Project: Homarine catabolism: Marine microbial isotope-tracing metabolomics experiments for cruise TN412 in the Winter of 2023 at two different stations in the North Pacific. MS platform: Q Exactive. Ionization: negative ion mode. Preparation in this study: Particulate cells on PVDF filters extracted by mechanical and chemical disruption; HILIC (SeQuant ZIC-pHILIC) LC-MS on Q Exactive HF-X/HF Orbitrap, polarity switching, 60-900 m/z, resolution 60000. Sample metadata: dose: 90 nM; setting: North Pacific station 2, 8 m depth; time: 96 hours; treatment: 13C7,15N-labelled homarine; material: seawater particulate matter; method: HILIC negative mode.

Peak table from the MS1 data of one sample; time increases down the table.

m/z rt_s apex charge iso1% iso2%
108.044 316 5.4e4 - - -
76.003 316 4.9e4 - - -
283.638 316 4.8e4 - - -
226.952 316 4.4e4 - - -
283.630 316 4.3e4 - - -
212.132 317 6.3e4 - - -
824.726 317 6.1e4 - - -
112.014 317 5.1e4 - - -
101.023 317 5.0e4 - - -
226.054 318 1.3e5 - - -
121.028 318 9.2e4 - - -
170.996 318 5.9e4 - - -
377.983 318 4.3e4 - - -
93.020 319 1.0e5 - - -
178.062 319 6.9e4 - - -
473.283 319 5.5e4 - - -
129.091 320 6.3e4 - - -
74.990 320 4.9e4 - - -
206.950 321 7.4e4 - - -
112.039 321 4.8e4 - - -
718.761 321 4.7e4 - - -
93.000 322 2.1e5 - - -
239.140 322 5.7e4 - - -
107.060 322 5.2e4 - - -
278.115 322 4.9e4 - - -
212.877 322 4.8e4 - - -
211.277 322 4.6e4 - - -
141.001 323 1.2e5 - - -
199.170 323 4.3e4 - - -
212.018 324 6.0e4 - - -
138.019 324 4.8e4 - - -
61.027 326 7.5e4 - - -
61.000 329 3.7e5 - - -
129.018 329 6.8e4 - - -
184.007 329 5.6e4 - - -
93.045 330 5.4e4 - - -
207.066 332 6.3e4 - - -
196.063 332 5.3e4 - - -
258.146 332 4.7e4 - - -
473.283 333 4.7e4 - - -
76.987 334 2.8e5 - - -
214.082 334 1.7e5 - - -
117.020 334 6.4e4 - - -
174.067 334 4.4e4 - - -
227.105 335 4.6e4 - - -
211.912 336 6.6e4 - - -
61.017 337 2.4e5 - - -
77.968 337 5.6e4 - - -
485.846 337 5.0e4 - - -
137.940 338 8.1e4 - - -
101.980 338 5.4e4 - - -
148.112 338 5.0e4 - - -
169.051 338 4.5e4 - - -
207.945 339 5.5e4 - - -
95.979 340 1.8e5 - - -
62.984 340 1.8e5 - - -
419.874 340 6.2e4 - - -
273.917 340 5.6e4 - - -
76.969 341 4.4e5 - - -
379.881 341 8.1e4 - - -
313.910 342 8.4e4 - - -
61.003 343 1.8e5 - - -
61.005 343 5.6e4 - - -
134.059 343 8.0e4 - - -
61.961 343 7.8e4 - - -
121.059 343 7.1e4 - - -
203.093 343 7.1e4 - - -
85.040 343 6.6e4 - - -
108.019 344 2.2e5 - - -
61.978 344 7.5e4 - - -
151.039 344 4.2e4 - - -
72.992 345 4.2e4 - - -
73.016 347 4.4e4 - - -
175.062 349 4.3e5 - - -
90.009 349 4.0e5 - - -
177.078 349 3.5e5 - - -
116.024 349 3.4e5 - - -
172.062 349 3.2e5 - - -
121.040 349 2.8e5 - - -
133.040 349 2.7e5 - - -
119.024 349 2.5e5 - - -
160.051 349 2.4e5 - - -
202.073 349 2.2e5 - - -
187.062 349 2.0e5 - - -
174.078 349 1.9e5 - - -
173.046 349 1.8e5 - - -
216.089 349 1.8e5 - - -
137.035 349 1.8e5 - - -
146.035 349 1.7e5 - - -
184.062 349 1.7e5 - - -
120.019 349 1.6e5 - - -
200.094 349 1.6e5 - - -
204.089 349 1.5e5 - - -
148.062 349 1.5e5 - - -
191.093 349 1.4e5 - - -
152.046 349 1.4e5 - - -
143.035 349 1.4e5 - - -
140.046 349 1.3e5 - - -
164.046 349 1.2e5 - - -
174.067 349 1.2e5 - - -
151.062 349 1.2e5 - - -
176.082 349 1.2e5 - - -
123.019 349 1.1e5 - - -
205.073 349 1.1e5 - - -
156.056 349 1.1e5 - - -
122.071 349 1.1e5 - - -
228.089 349 1.0e5 - - -
227.105 349 8.1e4 - - -
147.030 349 7.9e4 - - -
96.044 349 7.8e4 - - -
230.105 349 7.8e4 - - -
151.050 349 7.6e4 - - -
211.073 349 7.3e4 - - -
347.886 350 1.1e5 - - -
377.983 350 4.7e4 - - -
367.882 352 7.8e4 - - -
114.019 353 1.1e5 - - -
125.071 354 5.3e4 - - -
250.037 354 4.4e4 - - -
155.036 355 5.8e4 - - -
61.017 356 2.0e5 - - -
107.037 357 1.3e5 - - -
612.797 359 6.9e4 - - -
506.833 360 8.6e4 - - -
93.972 360 6.3e4 - - -
244.130 360 4.3e4 - - -
61.001 362 1.4e5 - - -
176.046 362 5.9e4 - - -
158.035 362 4.8e4 - - -
117.020 363 8.2e4 - - -
61.027 364 7.6e4 - - -
152.038 365 1.9e5 - - -
61.017 366 4.2e5 - - -
166.017 366 8.2e4 - - -
199.073 366 6.5e4 - - -
186.078 367 2.9e5 - - -
93.045 367 7.3e4 - - -
172.070 367 6.2e4 - - -
237.089 367 6.0e4 - - -
230.105 367 5.4e4 - - -
224.094 367 5.2e4 - - -
176.093 367 4.9e4 - - -
212.236 367 4.7e4 - - -
128.034 367 4.3e4 - - -
546.825 367 4.3e4 - - -
191.093 368 8.6e4 - - -
121.059 368 5.3e4 - - -
214.039 368 5.2e4 - - -
159.030 368 5.0e4 - - -
93.028 368 4.4e4 - - -
89.023 372 2.4e5 - - -
76.003 372 5.1e4 - - -
131.060 372 4.5e4 - - -
185.083 373 9.8e4 - - -
114.935 373 6.3e4 - - -
143.035 373 6.0e4 - - -
96.008 374 9.1e4 - - -
83.043 374 4.8e4 - - -
206.950 376 4.4e4 - - -
133.059 377 1.0e5 - - -
136.039 377 9.0e4 - - -
251.105 377 4.3e4 - - -
119.060 378 1.6e5 - - -
144.060 378 8.1e4 - - -
61.036 378 6.3e4 - - -
132.019 378 5.8e4 - - -
72.992 378 5.6e4 - - -
189.089 378 5.5e4 - - -
137.071 378 5.3e4 - - -
216.025 378 5.1e4 - - -
146.046 378 4.6e4 - - -
158.035 378 4.3e4 - - -
107.024 380 3.7e5 - - -
65.997 380 3.7e5 - - -
138.066 380 3.5e5 - - -
97.040 380 3.4e5 - - -
96.056 380 3.4e5 - - -
86.024 380 3.3e5 - - -
67.029 380 3.3e5 - - -
108.056 380 3.0e5 - - -
134.071 380 3.0e5 - - -
108.019 380 2.9e5 - - -
149.046 380 2.9e5 - - -
98.024 380 2.8e5 - - -
135.067 380 2.7e5 - - -
189.078 380 2.6e5 - - -
125.035 380 2.6e5 - - -
69.008 380 2.5e5 - - -
99.019 380 2.2e5 - - -
98.035 380 2.0e5 - - -
162.078 380 2.0e5 - - -
161.046 380 1.9e5 - - -
84.019 380 1.9e5 - - -
202.073 380 1.7e5 - - -
160.062 380 1.6e5 - - -
104.024 380 1.6e5 - - -
137.035 380 1.5e5 - - -
113.035 380 1.5e5 - - -
123.067 380 1.5e5 - - -
140.046 380 1.5e5 - - -
165.077 380 1.4e5 - - -
152.046 380 1.4e5 - - -
158.046 380 1.3e5 - - -
94.029 380 1.3e5 - - -
94.040 380 1.2e5 - - -
112.051 380 1.2e5 - - -
164.082 380 1.2e5 - - -
150.030 380 1.1e5 - - -
100.039 380 1.0e5 - - -
139.050 380 9.9e4 - - -
138.030 380 9.6e4 - - -
179.057 380 9.2e4 - - -
94.004 380 8.9e4 - - -
137.046 380 8.6e4 - - -
127.050 380 8.5e4 - - -
158.072 380 8.5e4 - - -
119.035 380 8.4e4 - - -
72.008 380 8.3e4 - - -
112.039 380 7.7e4 - - -
115.050 380 7.6e4 - - -
85.040 380 7.5e4 - - -
151.050 380 7.4e4 - - -
201.089 380 7.2e4 - - -
126.030 380 6.8e4 - - -
154.061 380 6.6e4 - - -
178.062 380 6.3e4 - - -
134.046 380 6.2e4 - - -
178.073 380 6.1e4 - - -
243.100 380 6.1e4 - - -
93.020 380 6.1e4 - - -
191.057 380 6.0e4 - - -
164.057 380 6.0e4 - - -
139.061 380 5.4e4 - - -
108.032 380 5.3e4 - - -
168.077 380 4.9e4 - - -
99.055 380 4.5e4 - - -
199.062 380 4.5e4 - - -
119.048 380 4.3e4 - - -
162.066 381 2.6e5 - - -
76.987 381 1.6e5 - - -
110.024 381 6.7e4 - - -
172.007 381 6.6e4 - - -
215.093 381 5.6e4 - - -
200.057 381 5.3e4 - - -
212.017 381 4.7e4 - - -
155.035 381 4.6e4 - - -
116.034 381 4.4e4 - - -
211.073 383 5.8e4 - - -
115.029 384 6.8e4 - - -
78.918 384 4.4e4 - - -
135.944 386 1.6e5 - - -
239.140 386 6.2e4 - - -
125.071 386 5.2e4 - - -
235.121 387 9.2e4 - - -
61.001 388 2.9e5 - - -
196.062 389 6.3e4 - - -
149.054 389 5.3e4 - - -
243.100 389 5.3e4 - - -
238.128 389 4.6e4 - - -
265.044 391 4.9e4 - - -
111.019 392 4.0e5 - - -
90.009 393 2.9e5 - - -
149.082 393 8.6e4 - - -
205.073 393 6.4e4 - - -
139.050 393 5.9e4 - - -
76.003 393 5.0e4 - - -
218.105 393 4.9e4 - - -
119.048 393 4.8e4 - - -
243.062 394 8.7e4 - - -
306.058 395 5.5e4 - - -
61.017 396 3.7e5 - - -
115.039 396 2.3e5 - - -
115.075 396 1.7e5 - - -
61.115 396 1.5e5 - - -
135.970 396 7.6e4 - - -
154.061 396 4.4e4 - - -
87.044 398 3.1e5 - - -
61.004 398 6.8e4 - - -
367.882 400 7.6e4 - - -
61.027 400 6.8e4 - - -
114.935 400 4.7e4 - - -
89.023 401 3.9e5 - - -
111.055 402 3.0e5 - - -
119.035 402 4.5e4 - - -
96.044 402 4.4e4 - - -
250.036 407 4.3e4 - - -
546.825 408 4.7e4 - - -
61.043 409 4.5e4 - - -
400.868 411 2.6e5 - - -
188.057 411 5.9e4 - - -
147.030 411 5.2e4 - - -
119.024 413 1.7e5 - - -
133.040 413 1.6e5 - - -
185.083 413 1.5e5 - - -
116.024 413 1.4e5 - - -
243.100 413 9.4e4 - - -
158.046 413 8.4e4 - - -
239.105 413 7.6e4 - - -
193.073 413 6.9e4 - - -
179.057 413 6.8e4 - - -
312.012 413 6.7e4 - - -
200.057 413 6.7e4 - - -
227.105 413 6.7e4 - - -
237.089 413 6.5e4 - - -
96.959 413 6.3e4 - - -
230.105 413 5.8e4 - - -
218.105 413 5.8e4 - - -
196.062 413 5.5e4 - - -
170.047 413 5.3e4 - - -
115.029 413 5.3e4 - - -
143.035 413 5.1e4 - - -
178.062 413 4.7e4 - - -
169.051 413 4.6e4 - - -
84.008 414 9.5e4 - - -
107.037 414 8.1e4 - - -
211.912 414 5.4e4 - - -
157.011 414 4.2e4 - - -
138.019 415 6.1e4 - - -
91.021 417 1.5e5 - - -
61.115 419 1.5e5 - - -
293.176 420 5.3e4 - - -
74.993 420 6.3e4 - - -
114.935 420 4.9e4 - - -
122.966 421 4.7e5 - - -
171.138 421 5.0e4 - - -
134.059 421 4.2e4 - - -
328.045 422 1.2e5 - - -
86.024 425 2.9e5 - - -
74.024 425 1.2e5 - - -
61.027 425 6.6e4 - - -
109.051 425 5.7e4 - - -
76.987 426 2.0e5 - - -
173.082 426 1.7e5 - - -
172.062 426 1.7e5 - - -
164.046 426 9.3e4 - - -
151.062 426 7.3e4 - - -
137.046 426 7.1e4 - - -
151.050 426 6.1e4 - - -
139.050 426 5.8e4 - - -
110.024 426 5.7e4 - - -
87.008 426 4.9e4 - - -
191.057 426 4.9e4 - - -
119.035 426 4.6e4 - - -
272.019 426 4.3e4 - - -
61.017 427 4.1e5 - - -
76.003 427 6.1e4 - - -
72.992 427 4.8e4 - - -
80.964 428 4.4e5 - - -
112.998 428 4.5e4 - - -
128.034 428 4.3e4 - - -
93.033 430 2.1e5 - - -
227.105 430 4.5e4 - - -
61.001 431 2.0e5 - - -
85.040 431 5.0e4 - - -
157.012 432 8.5e4 - - -
61.036 432 8.0e4 - - -
129.091 432 5.8e4 - - -
146.024 433 4.7e4 - - -
197.005 433 4.7e4 - - -
121.051 434 4.4e5 - - -
198.078 434 1.4e5 - - -
160.051 434 1.1e5 - - -
94.040 434 7.8e4 - - -
140.046 434 7.2e4 - - -
94.004 434 6.8e4 - - -
72.008 434 6.5e4 - - -
160.032 434 5.6e4 - - -
131.043 434 5.1e4 - - -
112.039 434 4.7e4 - - -
136.027 434 4.6e4 - - -
72.992 434 4.5e4 - - -
93.020 434 4.4e4 - - -
142.040 435 8.4e4 - - -
129.018 435 7.4e4 - - -
194.905 436 4.9e4 - - -
214.080 437 1.8e5 - - -
129.055 438 4.5e4 - - -
228.089 439 6.9e4 - - -
178.062 439 4.4e4 - - -
82.029 440 3.6e5 - - -
151.039 441 4.3e4 - - -
81.045 442 3.9e5 - - -
101.023 442 1.1e5 - - -
152.001 444 1.2e5 - - -
211.912 444 8.1e4 - - -
108.056 444 1.3e5 - - -
188.057 444 6.1e4 - - -
115.029 444 5.4e4 - - -
80.964 445 3.5e5 - - -
61.017 445 2.6e5 - - -
148.112 445 4.3e4 - - -
96.976 446 1.2e5 - - -
61.027 446 7.3e4 - - -
208.110 447 1.4e5 - - -
114.935 447 4.3e4 - - -
169.098 451 1.7e5 - - -
95.951 451 5.8e4 - - -
182.049 452 7.1e4 - - -
96.959 452 6.3e4 - - -
131.090 452 6.2e4 - - -
